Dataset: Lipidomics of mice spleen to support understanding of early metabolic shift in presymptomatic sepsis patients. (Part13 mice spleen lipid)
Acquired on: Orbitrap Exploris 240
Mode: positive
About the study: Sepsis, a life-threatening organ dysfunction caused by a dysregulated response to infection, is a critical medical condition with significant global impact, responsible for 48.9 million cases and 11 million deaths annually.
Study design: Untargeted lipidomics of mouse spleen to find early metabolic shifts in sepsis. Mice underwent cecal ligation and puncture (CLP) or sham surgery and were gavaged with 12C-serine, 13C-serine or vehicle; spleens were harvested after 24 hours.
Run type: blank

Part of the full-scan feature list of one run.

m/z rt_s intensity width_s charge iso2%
737.546 898 3.1e6 22 1 16
758.671 898 2.6e6 7 1 9
744.654 898 2.1e6 5 1 13
732.617 898 1.1e6 6 1 16
757.649 898 8.1e5 7 - -
788.678 898 7.6e5 5 1 15
753.546 898 4.3e5 7 1 -
1421.170 898 2.9e5 3 1 -
740.220 898 2.2e5 3 3 -
800.717 898 7.3e5 5 1 21
786.700 898 5.5e5 5 1 -
203.086 898 2.4e5 9 - -
202.078 899 1.1e6 20 1 -
1111.361 911 3.9e5 3 1 64
1110.360 911 3.0e5 3 - -
1096.323 911 2.4e5 3 1 78
1054.297 912 1.6e6 3 1 100
906.849 918 2.7e5 7 1 26
712.645 921 3.3e5 9 1 -
1128.316 926 1.3e6 3 1 106
1184.378 926 3.4e5 3 1 -
1170.343 926 2.6e5 3 1 69
1244.362 939 2.8e5 4 1 78
1203.335 940 1.3e6 4 1 73
1202.335 940 1.1e6 4 - -
1259.399 940 3.7e5 4 1 74
1258.398 940 2.5e5 4 - -
740.677 944 3.2e5 9 1 13
1276.354 952 9.2e5 3 1 -
1333.417 952 3.9e5 3 1 68
1332.416 952 2.7e5 3 - -
1318.381 952 2.5e5 4 1 88
741.653 955 4.9e5 9 - -
756.690 956 6.6e6 9 1 15
700.628 956 6.4e6 9 1 13
705.583 956 6.2e6 10 1 14
742.676 956 2.0e6 9 1 14
721.553 956 1.6e6 9 1 15
728.659 956 1.5e6 9 1 17
683.601 956 1.1e6 9 1 -
